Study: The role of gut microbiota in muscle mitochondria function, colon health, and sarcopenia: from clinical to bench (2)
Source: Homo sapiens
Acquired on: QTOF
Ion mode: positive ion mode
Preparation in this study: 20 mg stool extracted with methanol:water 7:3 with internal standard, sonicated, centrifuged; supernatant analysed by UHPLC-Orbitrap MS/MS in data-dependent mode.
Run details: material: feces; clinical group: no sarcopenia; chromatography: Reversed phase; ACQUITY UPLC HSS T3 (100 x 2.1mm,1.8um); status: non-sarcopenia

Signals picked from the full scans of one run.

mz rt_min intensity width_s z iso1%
132.138 0.95 3.6e3 3 - -
90.483 0.95 3.2e3 12 - -
58.988 0.95 2.8e3 13 - -
159.149 0.95 1.6e3 3 - -
97.995 0.96 1.1e4 12 - -
132.102 0.96 3.1e3 5 - -
98.097 0.96 1.9e3 3 - -
227.139 0.96 1.6e3 2 - -
176.165 0.96 1.4e3 2 - -
79.022 0.97 4.3e5 13 1 1
251.975 0.97 5.7e3 8 1 9
123.092 0.97 2.7e3 2 - -
257.978 0.97 1.7e3 6 - -
292.959 0.97 1.7e3 8 - -
192.962 0.98 3.0e3 8 - -
182.165 0.98 2.0e3 5 - -
160.134 0.99 8.3e5 4 1 6
101.060 0.99 8.9e3 4 1 7
319.259 0.99 6.1e3 2 1 11
63.999 0.99 2.8e3 13 - -
55.055 0.99 1.5e3 4 - -
146.155 1.01 5.1e4 3 1 6
146.118 1.02 2.1e4 3 - -
179.147 1.02 7.9e3 3 1 6
86.097 1.03 6.9e4 2 1 3
114.091 1.03 1.7e3 3 - -
145.134 1.03 1.0e5 2 - -
128.107 1.03 1.1e4 3 1 6
149.108 1.03 3.9e3 3 - -
155.082 1.03 3.5e3 2 - -
167.117 1.03 1.9e3 3 - -
172.119 1.03 1.4e3 3 - -
137.107 1.05 2.8e3 7 - -
187.181 1.08 6.9e4 3 1 7
139.050 1.08 2.4e3 3 - -
168.113 1.09 2.9e3 6 - -
173.165 1.10 7.6e4 3 1 6
230.187 1.10 8.8e3 3 1 11
125.107 1.10 3.2e3 4 1 10
118.086 1.11 1.4e3 7 - -
189.124 1.12 3.2e3 4 - -
137.046 1.13 3.2e4 2 1 4
224.092 1.13 1.3e4 2 1 10
124.040 1.13 1.2e4 2 - -
136.062 1.13 8.4e3 2 - -
245.186 1.13 5.8e3 2 - -
136.075 1.13 3.5e3 3 - -
219.134 1.13 3.4e3 3 - -
230.114 1.13 3.1e3 8 - -
245.150 1.13 3.0e3 3 - -
150.057 1.13 2.6e3 3 - -
204.134 1.13 2.6e3 3 1 11
70.065 1.13 2.4e3 4 - -
164.074 1.13 1.8e3 2 - -
145.134 1.13 4.5e4 3 1 5
182.081 1.13 7.3e3 3 1 9
200.102 1.13 2.8e3 4 - -
165.055 1.13 2.4e3 3 - -
288.196 1.13 2.3e3 4 - -
180.101 1.13 2.2e3 6 - -
266.186 1.13 2.0e3 8 - -
159.028 1.13 1.6e3 3 - -
186.124 1.14 3.2e3 4 - -
258.181 1.14 2.1e3 3 - -
69.070 1.14 1.8e3 7 - -
165.131 1.15 5.5e3 23 1 6
116.070 1.15 2.2e3 4 - -
167.056 1.15 1.6e3 4 - -
251.975 1.16 2.7e3 4 - -
192.962 1.16 1.5e3 15 - -
247.129 1.17 2.1e3 4 - -
153.035 1.18 2.0e4 3 1 6
125.040 1.18 7.4e3 3 - -
97.045 1.18 3.2e3 3 - -
170.062 1.18 3.0e3 3 - -
159.150 1.19 3.5e5 5 1 8
142.123 1.19 2.2e4 4 1 7
231.134 1.19 1.8e3 3 - -
74.060 1.19 1.5e3 5 - -
86.097 1.20 1.4e5 4 1 3
132.102 1.20 8.0e4 3 1 4
103.123 1.20 2.3e3 6 - -
230.070 1.20 1.6e3 4 - -
198.160 1.20 1.4e3 6 - -
233.150 1.21 8.8e3 3 1 7
229.155 1.23 1.6e4 3 1 8
161.007 1.24 2.7e3 4 - -
261.144 1.24 1.9e3 8 1 23
142.098 1.24 1.7e3 5 - -
174.124 1.25 9.7e3 4 1 9
133.032 1.25 2.7e3 4 - -
166.073 1.25 2.2e3 5 - -
346.197 1.25 1.5e3 4 1 18
178.090 1.26 2.2e4 3 1 6
196.097 1.28 1.8e3 5 1 16
137.107 1.28 1.5e3 5 - -
189.160 1.28 1.5e3 10 - -
189.044 1.29 5.6e3 3 1 6
137.046 1.29 3.3e3 4 - -
200.092 1.29 1.8e3 4 - -
185.997 1.29 1.4e3 3 - -
264.109 1.30 7.1e3 5 1 14
121.065 1.30 2.8e3 3 1 15
156.114 1.32 1.2e4 5 - -
244.202 1.33 4.9e3 5 1 13
185.092 1.33 3.3e3 6 1 13
203.139 1.33 3.0e3 6 1 12
201.196 1.35 2.0e3 6 - -
230.103 1.37 2.6e3 5 1 12
227.150 1.37 2.3e3 6 - -
212.100 1.37 1.6e3 7 - -
123.055 1.41 1.7e3 3 - -
187.180 1.42 9.1e3 7 1 10
72.081 1.42 2.0e3 11 - -
210.076 1.42 1.5e3 6 - -
217.155 1.43 7.3e3 7 1 10
153.066 1.43 3.1e3 4 - -
182.092 1.43 1.8e3 5 - -
137.046 1.45 2.6e3 6 - -
203.139 1.47 3.4e3 5 1 12
185.129 1.47 2.9e3 5 1 12
225.121 1.47 2.6e3 4 1 16
186.149 1.47 2.2e3 6 1 15
434.189 1.50 6.5e4 5 1 12
182.129 1.50 1.0e4 5 1 10
182.067 1.50 2.6e3 5 1 11
258.145 1.51 1.8e3 11 1 18
155.082 1.52 4.4e3 4 1 9
174.051 1.54 3.8e3 4 - -
190.945 1.54 2.2e3 4 - -
302.207 1.55 2.2e3 6 1 16
264.090 1.61 6.9e3 3 1 11
172.977 1.63 2.0e3 59 - -
173.961 1.66 1.2e4 60 - -
114.948 1.67 8.0e3 67 - -
199.108 1.67 3.8e3 4 1 13
128.071 1.67 3.0e3 4 - -
246.144 1.67 1.7e3 6 - -
98.976 1.67 5.4e4 100 - -
260.161 1.67 3.4e3 5 1 11
124.024 1.67 2.6e3 98 - -
72.938 1.69 3.7e3 71 - -
158.997 1.70 3.6e3 80 - -
214.987 1.70 3.0e3 61 - -
150.055 1.70 2.6e3 5 - -
131.950 1.70 1.5e3 62 - -
268.104 1.72 4.0e4 3 1 6
203.139 1.72 6.9e3 5 1 12
136.062 1.72 6.8e3 3 - -
170.997 1.72 1.7e3 5 - -
132.102 1.73 2.9e3 6 - -
189.124 1.73 2.6e3 5 - -
232.003 1.74 1.7e3 35 - -
233.150 1.75 5.9e3 5 1 10
157.018 1.75 3.5e3 98 - -
203.059 1.75 3.3e3 3 - -
219.134 1.75 2.8e3 6 1 11
159.113 1.75 2.5e3 5 - -
250.094 1.78 1.8e3 3 - -
173.165 1.79 1.4e5 4 1 7
86.097 1.79 1.2e4 5 1 6
156.138 1.79 4.6e3 4 1 11
252.109 1.80 1.7e3 4 - -
120.081 1.82 1.2e5 3 1 6
166.087 1.82 9.9e4 3 1 6
103.055 1.82 9.0e3 4 1 8
131.049 1.82 3.9e3 4 - -
264.054 1.82 2.7e3 3 - -
481.188 1.82 2.3e3 12 1 21
107.049 1.82 2.6e3 4 - -
77.039 1.82 2.6e3 4 - -
227.102 1.85 1.5e3 4 - -
189.124 1.86 2.9e3 4 - -
167.057 1.87 5.8e3 3 - -
213.098 1.87 1.6e3 4 - -
169.098 1.89 1.6e4 3 1 6
233.150 1.89 5.1e3 4 1 11
261.144 1.89 2.3e3 4 1 16
243.134 1.89 2.0e3 5 - -
203.139 1.90 5.2e3 4 1 12
154.050 1.90 2.2e3 4 - -
231.084 1.91 1.7e3 4 - -
281.149 1.91 1.5e3 4 - -
86.061 1.95 1.8e3 4 - -
155.975 1.96 6.2e3 87 - -
140.002 1.96 5.8e3 99 1 5
173.129 1.96 2.5e3 3 - -
195.111 1.96 1.9e3 3 - -
213.124 1.97 4.5e3 3 - -
242.113 1.97 2.7e3 4 1 11
282.192 1.97 1.4e3 3 - -
231.170 2.01 1.4e4 3 1 10
201.196 2.01 2.1e3 4 1 14
448.204 2.01 1.9e3 4 1 23
100.076 2.03 4.3e4 4 1 4
182.079 2.03 7.5e3 3 1 7
217.105 2.03 5.6e3 3 - -
160.097 2.03 3.8e3 3 1 10
195.122 2.03 3.4e3 3 - -
277.191 2.04 3.8e3 4 1 19
